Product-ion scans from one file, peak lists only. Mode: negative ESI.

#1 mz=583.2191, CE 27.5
BEGIN PEAKS
1) mz[583.2180]=999
2) mz[193.0507]=675
3) mz[177.0556]=519
4) mz[178.0271]=435
5) mz[123.0450]=269
6) mz[344.1259]=176
7) mz[150.0319]=173
8) mz[359.1510]=155
9) mz[341.1026]=136
10) mz[163.0397]=132
END PEAKS

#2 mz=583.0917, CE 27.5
BEGIN PEAKS
1) mz[152.9958]=999
2) mz[240.9754]=241
3) mz[583.0909]=89
4) mz[150.9800]=33
5) mz[341.1093]=17
END PEAKS

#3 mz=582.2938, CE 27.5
BEGIN PEAKS
1) mz[61.9883]=999
2) mz[59.0137]=21
END PEAKS

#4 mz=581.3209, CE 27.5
BEGIN PEAKS
1) mz[61.9883]=999
2) mz[280.2363]=161
3) mz[507.3180]=125
4) mz[279.2336]=109
5) mz[281.2388]=86
6) mz[282.2421]=77
7) mz[581.3185]=73
8) mz[59.0138]=35
9) mz[506.3166]=33
10) mz[504.3083]=23
END PEAKS

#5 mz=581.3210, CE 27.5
BEGIN PEAKS
1) mz[61.9883]=999
2) mz[80.9650]=181
3) mz[225.0070]=96
4) mz[281.2387]=94
5) mz[280.2360]=84
6) mz[507.3210]=84
7) mz[78.9590]=65
8) mz[255.2336]=42
9) mz[96.9597]=41
10) mz[279.2322]=41
END PEAKS

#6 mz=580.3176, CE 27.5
BEGIN PEAKS
1) mz[305.2491]=999
2) mz[530.3260]=632
3) mz[528.6494]=57
4) mz[260.6027]=55
5) mz[65.8386]=52
6) mz[74.4735]=49
7) mz[54.1584]=42
END PEAKS

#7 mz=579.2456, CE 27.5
BEGIN PEAKS
1) mz[96.9600]=999
2) mz[167.0347]=119
3) mz[338.1027]=63
4) mz[123.0452]=26
5) mz[73.0294]=16
6) mz[101.0245]=16
7) mz[59.0139]=14
END PEAKS

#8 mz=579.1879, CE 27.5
BEGIN PEAKS
1) mz[579.1846]=999
2) mz[193.0500]=662
3) mz[321.0764]=441
4) mz[340.0952]=405
5) mz[177.0555]=261
6) mz[178.0274]=241
7) mz[337.0724]=194
8) mz[123.0451]=156
9) mz[150.0317]=154
10) mz[355.1178]=141
END PEAKS

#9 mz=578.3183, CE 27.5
BEGIN PEAKS
1) mz[61.9883]=999
2) mz[280.2365]=59
3) mz[279.2329]=40
4) mz[281.2393]=28
5) mz[282.2428]=10
END PEAKS

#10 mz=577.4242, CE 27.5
BEGIN PEAKS
1) mz[277.2173]=999
2) mz[577.4234]=875
3) mz[140.9935]=28
4) mz[181.0757]=25
END PEAKS

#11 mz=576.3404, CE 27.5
BEGIN PEAKS
1) mz[61.9883]=999
END PEAKS

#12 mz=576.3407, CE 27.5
BEGIN PEAKS
1) mz[61.9883]=999
END PEAKS

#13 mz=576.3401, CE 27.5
BEGIN PEAKS
1) mz[61.9883]=999
END PEAKS

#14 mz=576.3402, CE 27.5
BEGIN PEAKS
1) mz[61.9883]=999
END PEAKS

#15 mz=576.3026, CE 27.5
BEGIN PEAKS
1) mz[61.9883]=999
2) mz[131.6217]=18
3) mz[61.7678]=15
4) mz[138.6762]=15
5) mz[60.1335]=14
END PEAKS

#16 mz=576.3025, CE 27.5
BEGIN PEAKS
1) mz[61.9883]=999
2) mz[278.2211]=24
END PEAKS

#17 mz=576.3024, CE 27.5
BEGIN PEAKS
1) mz[61.9883]=999
END PEAKS

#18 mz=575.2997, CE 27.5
BEGIN PEAKS
1) mz[61.8496]=999
2) mz[86.4734]=995
3) mz[401.8219]=956
4) mz[68.5456]=853
5) mz[61.5182]=841
6) mz[59.3215]=819
END PEAKS

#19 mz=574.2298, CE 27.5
BEGIN PEAKS
1) mz[574.2295]=999
2) mz[366.1705]=186
3) mz[351.1470]=96
4) mz[296.0927]=80
5) mz[150.0193]=73
6) mz[394.1620]=63
7) mz[368.1886]=60
8) mz[162.0197]=55
9) mz[282.1122]=55
10) mz[379.1417]=52
END PEAKS

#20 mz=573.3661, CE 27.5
BEGIN PEAKS
1) mz[59.0138]=999
2) mz[499.3294]=842
3) mz[247.1453]=458
4) mz[134.0614]=136
5) mz[342.1448]=90
6) mz[358.2133]=85
7) mz[223.1445]=63
8) mz[472.2835]=50
9) mz[385.2000]=25
10) mz[454.2732]=25
END PEAKS

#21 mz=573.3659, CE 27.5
BEGIN PEAKS
1) mz[59.0138]=999
2) mz[499.3291]=834
3) mz[247.1451]=457
4) mz[134.0610]=155
5) mz[342.1452]=122
6) mz[223.1450]=88
7) mz[358.2134]=73
8) mz[385.2009]=49
9) mz[472.2797]=47
10) mz[133.0530]=27
END PEAKS

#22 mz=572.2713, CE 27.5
BEGIN PEAKS
1) mz[61.9883]=999
2) mz[509.2737]=65
3) mz[377.7357]=14
4) mz[553.8748]=13
5) mz[382.1917]=12
6) mz[89.9653]=11
7) mz[246.8727]=11
8) mz[533.8277]=11
END PEAKS

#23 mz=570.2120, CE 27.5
BEGIN PEAKS
1) mz[96.9600]=999
2) mz[472.2441]=58
3) mz[308.1982]=25
4) mz[570.2157]=18
5) mz[350.2078]=14
END PEAKS

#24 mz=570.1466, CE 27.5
BEGIN PEAKS
1) mz[61.9883]=999
2) mz[96.9599]=18
3) mz[160.0400]=15
4) mz[59.0136]=13
5) mz[113.0242]=13
6) mz[570.1470]=13
7) mz[477.6575]=11
8) mz[110.0962]=10
END PEAKS

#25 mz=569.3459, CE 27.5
BEGIN PEAKS
1) mz[569.3464]=999
2) mz[487.3429]=683
3) mz[469.3317]=368
4) mz[467.3160]=53
5) mz[427.3212]=24
6) mz[423.3245]=21
7) mz[458.0990]=15
8) mz[480.2233]=15
9) mz[102.9210]=14
10) mz[385.2895]=14
END PEAKS

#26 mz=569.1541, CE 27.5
BEGIN PEAKS
1) mz[96.9600]=999
2) mz[73.0294]=26
3) mz[59.0138]=25
4) mz[101.0244]=21
5) mz[71.0137]=16
6) mz[79.9575]=13
7) mz[113.0243]=12
END PEAKS

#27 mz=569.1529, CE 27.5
BEGIN PEAKS
1) mz[96.9600]=999
2) mz[427.1959]=37
3) mz[59.0138]=33
4) mz[153.0923]=23
5) mz[85.0293]=10
6) mz[101.0244]=10
7) mz[525.2218]=10
END PEAKS

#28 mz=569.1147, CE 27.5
BEGIN PEAKS
1) mz[165.0554]=999
2) mz[123.0450]=399
3) mz[253.0353]=153
4) mz[315.0713]=82
5) mz[145.0292]=67
6) mz[152.0113]=44
7) mz[147.0448]=42
8) mz[122.0370]=31
9) mz[153.0192]=27
10) mz[108.0214]=25
END PEAKS

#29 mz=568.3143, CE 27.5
BEGIN PEAKS
1) mz[568.3146]=999
2) mz[247.1448]=469
3) mz[342.1466]=441
4) mz[134.0612]=406
5) mz[133.0530]=115
6) mz[385.1991]=84
7) mz[396.2553]=69
8) mz[221.0622]=68
9) mz[162.8366]=62
10) mz[144.8745]=60
END PEAKS

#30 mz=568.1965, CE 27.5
BEGIN PEAKS
1) mz[96.9599]=999
2) mz[135.0452]=60
3) mz[470.2292]=38
4) mz[167.0346]=27
5) mz[79.9574]=18
6) mz[334.1768]=18
7) mz[152.0114]=16
END PEAKS

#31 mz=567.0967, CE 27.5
BEGIN PEAKS
1) mz[180.9908]=999
2) mz[567.0969]=151
3) mz[224.9806]=123
4) mz[99.0450]=64
5) mz[523.1078]=41
END PEAKS

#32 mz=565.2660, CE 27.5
BEGIN PEAKS
1) mz[565.2617]=999
2) mz[87.0086]=638
3) mz[311.2238]=280
4) mz[96.9697]=205
5) mz[158.9259]=201
6) mz[78.9593]=175
7) mz[122.0369]=173
8) mz[392.9598]=159
9) mz[176.0329]=147
10) mz[95.9898]=144
END PEAKS

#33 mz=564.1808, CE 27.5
BEGIN PEAKS
1) mz[116.9284]=999
2) mz[99.9256]=40
3) mz[546.1695]=35
4) mz[120.9964]=12
END PEAKS

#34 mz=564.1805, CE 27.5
BEGIN PEAKS
1) mz[116.9284]=999
2) mz[99.9259]=36
3) mz[546.1688]=31
END PEAKS

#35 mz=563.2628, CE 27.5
BEGIN PEAKS
1) mz[126.2900]=999
2) mz[201.9833]=940
3) mz[214.3705]=940
4) mz[150.3200]=913
5) mz[147.6725]=907
6) mz[103.1401]=902
7) mz[116.4562]=883
8) mz[125.4938]=844
9) mz[56.8013]=763
10) mz[62.7466]=732
END PEAKS

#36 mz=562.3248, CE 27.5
BEGIN PEAKS
1) mz[61.9883]=999
END PEAKS

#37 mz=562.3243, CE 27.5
BEGIN PEAKS
1) mz[61.9883]=999
END PEAKS

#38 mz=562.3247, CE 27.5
BEGIN PEAKS
1) mz[61.9883]=999
END PEAKS

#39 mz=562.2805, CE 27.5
BEGIN PEAKS
1) mz[526.3038]=999
2) mz[247.1450]=467
3) mz[342.1460]=316
4) mz[134.0614]=195
5) mz[358.2150]=121
6) mz[223.1445]=111
7) mz[133.0530]=65
8) mz[385.2010]=58
9) mz[245.1294]=29
10) mz[153.0670]=27
END PEAKS

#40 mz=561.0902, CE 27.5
BEGIN PEAKS
1) mz[268.0377]=999
2) mz[517.0991]=675
3) mz[269.0455]=327
4) mz[165.0555]=261
5) mz[150.0321]=169
6) mz[295.0247]=130
7) mz[59.0138]=119
8) mz[473.1096]=96
9) mz[306.1580]=58
10) mz[149.0241]=54
END PEAKS

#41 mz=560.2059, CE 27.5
BEGIN PEAKS
1) mz[96.9600]=999
2) mz[462.2392]=62
3) mz[560.2097]=47
4) mz[78.9590]=24
5) mz[447.2166]=23
6) mz[79.9571]=10
END PEAKS

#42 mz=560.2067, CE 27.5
BEGIN PEAKS
1) mz[96.9600]=999
2) mz[560.2071]=53
3) mz[501.2822]=24
4) mz[180.0666]=19
5) mz[79.9572]=18
6) mz[462.2417]=14
7) mz[276.2165]=12
END PEAKS

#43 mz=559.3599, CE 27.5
BEGIN PEAKS
1) mz[61.9883]=999
2) mz[59.0138]=51
3) mz[280.2362]=46
4) mz[281.2429]=39
5) mz[269.9203]=30
6) mz[282.2510]=28
7) mz[221.7924]=25
8) mz[311.9327]=25
9) mz[304.7551]=24
10) mz[52.9008]=21
END PEAKS

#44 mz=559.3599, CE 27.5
BEGIN PEAKS
1) mz[61.9883]=999
2) mz[59.0138]=68
3) mz[500.3243]=32
4) mz[280.2366]=30
5) mz[458.3110]=22
6) mz[281.2397]=16
7) mz[282.2441]=14
8) mz[60.0170]=13
9) mz[279.2328]=12
END PEAKS

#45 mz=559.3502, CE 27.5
BEGIN PEAKS
1) mz[499.3292]=999
2) mz[247.1449]=511
3) mz[134.0611]=216
4) mz[342.1466]=132
5) mz[472.2803]=113
6) mz[385.1984]=88
7) mz[386.2068]=85
8) mz[559.3521]=83
9) mz[223.1449]=51
10) mz[160.0405]=41
END PEAKS

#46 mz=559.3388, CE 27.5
BEGIN PEAKS
1) mz[311.2231]=999
2) mz[248.1163]=756
3) mz[247.1085]=523
4) mz[249.1248]=307
5) mz[559.3384]=270
6) mz[201.1832]=150
7) mz[368.3881]=130
8) mz[144.0990]=126
9) mz[301.1728]=125
END PEAKS

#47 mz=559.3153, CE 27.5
BEGIN PEAKS
1) mz[277.2171]=999
2) mz[502.2943]=764
3) mz[559.3121]=161
4) mz[152.9956]=39
5) mz[448.4975]=27
6) mz[508.1234]=27
7) mz[126.9206]=22
8) mz[96.9791]=21
9) mz[225.8220]=21
10) mz[55.0140]=20
END PEAKS

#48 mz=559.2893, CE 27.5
BEGIN PEAKS
1) mz[559.2864]=999
2) mz[431.2648]=264
3) mz[59.0137]=118
4) mz[247.1451]=84
5) mz[499.3225]=84
6) mz[257.1550]=72
7) mz[275.1000]=71
8) mz[71.0140]=68
END PEAKS

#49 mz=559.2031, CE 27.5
BEGIN PEAKS
1) mz[559.1991]=999
2) mz[59.0137]=791
3) mz[206.0947]=743
4) mz[191.0714]=452
5) mz[71.0137]=387
6) mz[113.0242]=328
7) mz[85.0293]=319
8) mz[75.0084]=223
9) mz[89.0242]=201
10) mz[99.0087]=192
END PEAKS

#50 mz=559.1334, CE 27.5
BEGIN PEAKS
1) mz[96.9600]=999
2) mz[79.9574]=17
3) mz[203.0829]=14
4) mz[137.0241]=10
END PEAKS

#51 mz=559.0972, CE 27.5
BEGIN PEAKS
1) mz[96.9599]=999
2) mz[461.1302]=27
3) mz[137.0242]=14
END PEAKS

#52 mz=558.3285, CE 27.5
BEGIN PEAKS
1) mz[279.2328]=999
2) mz[281.2480]=156
3) mz[253.0927]=111
4) mz[61.9882]=106
5) mz[506.3271]=43
6) mz[515.3235]=42
7) mz[71.0138]=33
8) mz[305.2427]=22
END PEAKS

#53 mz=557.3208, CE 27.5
BEGIN PEAKS
1) mz[61.9883]=999
2) mz[256.2358]=81
3) mz[557.3221]=58
4) mz[483.3184]=56
5) mz[255.2325]=46
6) mz[257.2391]=45
7) mz[116.9286]=42
8) mz[247.2107]=14
9) mz[455.2242]=14
10) mz[480.3103]=14
END PEAKS

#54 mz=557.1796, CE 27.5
BEGIN PEAKS
1) mz[557.1823]=999
2) mz[521.1912]=812
3) mz[71.0136]=200
4) mz[127.0464]=178
5) mz[73.9975]=171
END PEAKS

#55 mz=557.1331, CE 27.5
BEGIN PEAKS
1) mz[116.9284]=999
2) mz[557.1334]=451
3) mz[100.9335]=147
4) mz[115.9205]=114
5) mz[99.9256]=71
6) mz[513.1426]=41
7) mz[96.9600]=28
8) mz[98.9557]=24
9) mz[471.1316]=21
10) mz[99.0085]=18
END PEAKS

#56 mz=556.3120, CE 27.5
BEGIN PEAKS
1) mz[61.9883]=999
2) mz[277.2169]=715
3) mz[80.9651]=109
4) mz[253.0928]=86
5) mz[59.0137]=33
6) mz[101.0242]=24
7) mz[493.2758]=21
8) mz[225.0077]=19
9) mz[513.3088]=18
10) mz[87.0087]=14
END PEAKS

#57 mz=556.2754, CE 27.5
BEGIN PEAKS
1) mz[61.9883]=999
2) mz[80.9651]=66
3) mz[225.0068]=46
4) mz[164.9860]=42
5) mz[277.2164]=40
6) mz[94.9803]=23
7) mz[493.2800]=20
8) mz[142.9487]=12
9) mz[453.8579]=12
10) mz[67.9265]=11
END PEAKS

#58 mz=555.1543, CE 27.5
BEGIN PEAKS
1) mz[120.9963]=999
END PEAKS

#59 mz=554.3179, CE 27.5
BEGIN PEAKS
1) mz[61.9882]=999
2) mz[255.2344]=103
3) mz[519.7976]=88
4) mz[246.9120]=86
5) mz[365.1843]=84
6) mz[257.1231]=79
7) mz[419.2114]=77
8) mz[154.1882]=75
9) mz[112.0078]=73
END PEAKS

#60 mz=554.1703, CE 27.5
BEGIN PEAKS
1) mz[120.0124]=999
2) mz[224.0694]=126
3) mz[179.0713]=116
4) mz[180.0796]=53
5) mz[403.1385]=45
6) mz[345.0898]=14
7) mz[209.0821]=13
8) mz[164.0483]=12
9) mz[179.0349]=12
10) mz[209.9463]=12
END PEAKS

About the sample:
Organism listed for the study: Selaginella moellendorffii
Instrument: Q Exactive
Dataset: Reference metabolome of Selaginella moellendorffii, several tissues, redundant spectra removed
